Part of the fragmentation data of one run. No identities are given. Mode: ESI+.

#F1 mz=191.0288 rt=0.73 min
Mz: [55.0546,56.9651,62.9822,67.0546,69.0701,84.0811,131.0854,135.0799,145.0652,146.0605,154.9316,162.0546,163.0862,165.0502,172.9416,173.1329,191.0293]
height: [10.3,6.7,6.8,15.3,4.9,6.3,5.9,10.5,10.2,7.4,9.4,9.8,6.1,11.6,11.1,6.6,100.0]

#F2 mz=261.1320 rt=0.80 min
Mz: [73.9952,86.0965,132.1018,180.9267,261.1301]
height: [5.2,18.7,13.7,5.6,100.0]

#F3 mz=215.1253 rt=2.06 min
Mz: [80.9843,84.9596,88.0752,148.9629,157.0260,176.9385,204.9327,215.1251]
height: [5.5,12.1,6.8,6.5,75.5,16.6,9.6,100.0]

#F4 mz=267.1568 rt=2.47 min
Mz: [84.0810,100.0758,107.0490,123.0422,125.9441,128.8970,131.8675,218.9038,249.1108,250.0653,267.1567]
height: [9.5,11.8,9.7,5.8,6.9,7.4,6.7,6.8,8.9,5.8,100.0]

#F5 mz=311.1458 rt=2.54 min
Mz: [84.0808,125.9718,201.0543,205.1238,237.1094,265.0860,293.0793,293.1358,311.1465]
height: [8.9,5.9,14.0,5.8,10.4,6.9,6.7,13.5,100.0]

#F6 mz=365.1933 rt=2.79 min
Mz: [72.0812,84.0809,132.1451,136.0617,142.1071,365.1929]
height: [9.7,7.5,5.2,15.3,5.3,100.0]

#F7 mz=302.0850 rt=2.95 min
Mz: [84.0810,102.0914,121.0286,123.0439,170.8044,210.0219,211.0296,215.9538,241.0863,255.0639,256.1725,279.7587,286.1200,302.0841]
height: [3.9,4.1,3.6,10.2,4.0,6.0,11.8,3.6,7.0,4.2,4.7,3.8,4.0,100.0]

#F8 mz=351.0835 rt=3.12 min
Mz: [62.9463,84.0807,93.9453,336.0283,351.0867]
height: [17.7,19.8,19.4,20.7,100.0]

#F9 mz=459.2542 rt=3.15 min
Mz: [84.0807,118.0864,123.0420,144.1020,286.8642,355.2231,459.2557]
height: [7.9,7.5,5.9,15.4,6.7,8.6,100.0]

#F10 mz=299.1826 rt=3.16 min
Mz: [67.0545,75.9915,84.0810,107.0486,123.0433,159.0442,161.0596,189.0538,225.0906,235.0751,245.0701,253.0857,254.0887,281.0793,299.1825]
height: [9.3,2.3,2.7,4.1,10.1,4.2,9.3,3.2,7.3,3.1,5.2,56.6,8.5,5.5,100.0]

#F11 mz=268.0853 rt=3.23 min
Mz: [56.9655,91.8682,95.0856,107.0491,108.0526,121.0280,123.0426,145.0647,147.0433,153.0221,171.0326,173.0596,189.0432,209.0481,221.0961,222.0999,225.0895,227.0588,228.0620,245.0694,246.0732,249.0915,249.1480,250.0952,263.0800,264.0837]
height: [1.5,1.2,1.1,15.1,2.6,1.1,1.3,3.6,2.2,1.4,9.0,1.6,5.8,7.5,3.4,2.2,1.2,50.5,2.4,100.0,4.6,3.9,1.5,1.6,43.1,2.8]

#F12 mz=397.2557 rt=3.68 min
Mz: [57.3976,67.4362,105.7588,137.5535,160.6628,188.2486,211.0944,397.2582]
height: [4.6,4.2,4.2,5.0,5.1,5.4,9.6,100.0]

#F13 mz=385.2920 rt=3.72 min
Mz: [60.0773,68.9119,123.0417,130.8964,177.9479,213.0728,213.1263,243.0055,255.0916,278.8698,279.6934,377.1628,385.2921]
height: [1.9,1.8,4.8,2.1,2.0,3.2,2.4,1.9,2.1,2.1,2.1,2.4,100.0]

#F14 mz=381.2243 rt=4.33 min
Mz: [261.1475,381.2241]
height: [5.0,100.0]

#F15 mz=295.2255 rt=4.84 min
Mz: [67.0545,71.0858,79.0543,81.0700,83.0857,85.0649,93.0700,95.0854,97.0644,99.0803,107.0851,109.1010,121.1009,123.0416,125.0959,135.1164,151.1122,179.0679,237.1100,259.2018,277.2172,295.2244]
height: [11.2,15.4,9.9,14.2,10.7,5.9,9.6,10.9,5.6,10.5,6.8,4.8,8.1,16.4,6.0,8.9,8.9,6.1,18.3,4.7,18.7,100.0]

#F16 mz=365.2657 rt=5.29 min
Mz: [60.0619,148.9003,293.1067,365.2668]
height: [4.1,4.5,5.1,100.0]

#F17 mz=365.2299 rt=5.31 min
Mz: [347.2190,365.2286]
height: [7.6,100.0]

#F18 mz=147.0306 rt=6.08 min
Mz: [64.9276,91.0541,97.0074,105.0699,119.0493,119.0854,122.0191,123.0229,123.9643,124.0148,125.0184,130.0285,142.0254,147.0307]
height: [3.2,1.1,4.3,1.3,1.1,1.9,5.2,1.2,10.3,100.0,1.3,1.8,11.7,3.4]

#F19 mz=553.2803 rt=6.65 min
Mz: [54.9788,81.9192,108.1324,118.0554,286.1018,342.7191,358.4366,390.3542,465.2292,523.2707,553.2804]
height: [4.2,4.6,4.5,5.5,5.8,5.9,5.2,5.0,5.9,17.6,100.0]

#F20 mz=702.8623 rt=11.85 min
Mz: [90.9766,158.9640,196.7817,226.9513,294.9388,362.9264,595.6687]
height: [53.8,61.4,2.6,100.0,2.9,16.5,2.6]

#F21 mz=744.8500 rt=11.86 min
Mz: [64.9334,64.9778,90.9767,91.8702,142.0546,158.9644,200.9520,226.9517,336.9270,404.9152,481.3761,570.5815]
height: [4.0,58.2,4.5,4.3,4.7,6.1,100.0,5.0,23.1,6.4,5.1,5.0]

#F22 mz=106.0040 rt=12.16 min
Mz: [56.9652,60.9868,64.9276,64.9549,65.9407,78.9971,88.9524,97.0075,99.0031]
height: [5.8,9.6,25.0,2.5,14.1,15.9,1.5,100.0,9.8]

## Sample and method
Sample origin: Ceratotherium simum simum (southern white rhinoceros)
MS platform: Q Exactive
Sex: female
Method: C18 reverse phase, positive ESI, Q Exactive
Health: healthy
Latitude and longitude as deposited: 32.88 N, 117.23 W
Material: feces
Extract: methanol-water (1:1)
Setting: zoo
Data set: SD Zoo - Rhino fecal samples 2019
